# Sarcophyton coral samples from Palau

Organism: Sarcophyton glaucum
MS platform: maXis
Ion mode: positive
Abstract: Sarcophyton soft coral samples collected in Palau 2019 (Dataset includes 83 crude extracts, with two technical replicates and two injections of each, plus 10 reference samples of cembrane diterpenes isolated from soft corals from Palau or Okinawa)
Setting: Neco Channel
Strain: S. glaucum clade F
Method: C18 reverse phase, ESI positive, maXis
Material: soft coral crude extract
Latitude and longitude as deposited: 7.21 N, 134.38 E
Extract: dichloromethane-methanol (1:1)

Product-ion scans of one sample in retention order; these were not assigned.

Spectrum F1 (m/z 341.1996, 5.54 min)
mass | RA
341.1991 | 999
339.1813 | 107
159.0940 | 80
107.0589 | 68
119.0580 | 65
323.1900 | 58
133.0778 | 55
147.0954 | 53
145.0786 | 52
223.1382 | 47
158.0851 | 44
227.1632 | 43
281.1780 | 41
257.2130 | 41
213.1480 | 40
81.0399 | 39
170.0864 | 39
123.0548 | 36
144.0707 | 36
183.0993 | 36
215.1267 | 34
143.0641 | 32
95.0584 | 31
183.9834 | 30
161.0747 | 29
171.0915 | 29
169.0791 | 28
155.0594 | 28
138.9876 | 27
187.1295 | 27
325.1926 | 27

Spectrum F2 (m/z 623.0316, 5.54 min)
mass | RA
623.0317 | 999
540.0050 | 881
477.9846 | 312
558.0151 | 301
475.9908 | 178
393.9633 | 177
455.9832 | 176
331.9460 | 123
415.9668 | 111
413.9713 | 108
541.0074 | 106
457.9808 | 65
289.9315 | 64
351.9514 | 57
373.9587 | 47

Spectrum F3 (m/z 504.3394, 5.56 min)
mass | RA
445.2639 | 999
446.2677 | 239
104.0803 | 224
504.3389 | 119
146.9596 | 66
86.0674 | 40
447.2692 | 38
184.0549 | 32

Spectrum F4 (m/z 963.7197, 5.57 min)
mass | RA
482.3570 | 999
483.3600 | 268
104.0806 | 170
963.7198 | 124
504.3387 | 51
484.3620 | 47

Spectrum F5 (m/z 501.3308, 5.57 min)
mass | RA
445.2640 | 999
104.0802 | 271
446.2673 | 141
498.3188 | 65
501.3301 | 47
146.9596 | 39
464.3456 | 39
86.0677 | 38
471.7932 | 36
434.3192 | 34
499.3222 | 31

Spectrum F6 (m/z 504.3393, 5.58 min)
mass | RA
445.2643 | 999
104.0805 | 253
446.2675 | 248
504.3387 | 91
146.9597 | 73
447.2733 | 46
86.0678 | 35

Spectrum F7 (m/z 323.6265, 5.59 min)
mass | RA
294.1156 | 999
257.0857 | 610
264.0974 | 574
243.0876 | 476
301.1237 | 424
255.0989 | 390
249.0900 | 343
248.1093 | 338
137.0370 | 332
271.1115 | 307
250.0964 | 290
241.1009 | 254
269.0881 | 211
235.0892 | 176
229.0900 | 161
272.1197 | 108
263.0883 | 104
221.0887 | 103
256.0986 | 103
259.1012 | 102
107.0597 | 97
180.0793 | 90

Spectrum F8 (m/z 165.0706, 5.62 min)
mass | RA
122.0484 | 999
137.0726 | 820
107.0228 | 819
91.0258 | 455
165.0697 | 418
121.0400 | 410
84.9305 | 398
79.0247 | 307
109.0758 | 185
108.0280 | 146
119.0594 | 146
123.0534 | 142
115.0294 | 141
124.0627 | 123
67.0202 | 103
93.0403 | 99
102.9440 | 87
105.0157 | 84
110.9527 | 67
94.0501 | 65
136.0607 | 59
138.0770 | 59
107.0560 | 53

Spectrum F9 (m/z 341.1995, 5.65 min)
mass | RA
339.1836 | 999
341.1966 | 142
240.2529 | 47

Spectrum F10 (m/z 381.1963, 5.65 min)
mass | RA
339.1837 | 999
340.1878 | 238
381.1968 | 162
341.1967 | 60
121.0768 | 41
147.0946 | 40
179.1242 | 36
321.1717 | 34
137.0362 | 33
111.0161 | 30

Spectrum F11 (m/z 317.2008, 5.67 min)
mass | RA
317.2001 | 999
119.0607 | 967
133.0778 | 946
161.0755 | 922
105.0430 | 882
145.0788 | 882
157.0797 | 880
147.0947 | 879
175.0921 | 877
107.0592 | 841
143.0627 | 783
131.0619 | 771
159.0960 | 743
197.1149 | 696
149.0743 | 688
155.0642 | 639
147.0579 | 605
173.1131 | 596
169.0810 | 593
183.0981 | 579
171.0964 | 561
189.1092 | 556
163.0909 | 540
185.1136 | 533
121.0398 | 523
121.0762 | 513
135.0572 | 506
299.1894 | 475
93.0417 | 470
91.0259 | 418
187.1292 | 412
253.1813 | 409
123.0559 | 402
173.0761 | 383
135.0939 | 380
161.1112 | 370

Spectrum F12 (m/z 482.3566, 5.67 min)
mass | RA
104.0804 | 999
184.0545 | 856
482.3566 | 519
124.9750 | 316
86.0678 | 147
372.2435 | 130
185.0579 | 77
105.0829 | 55
166.0414 | 47
98.9574 | 35
480.3360 | 32
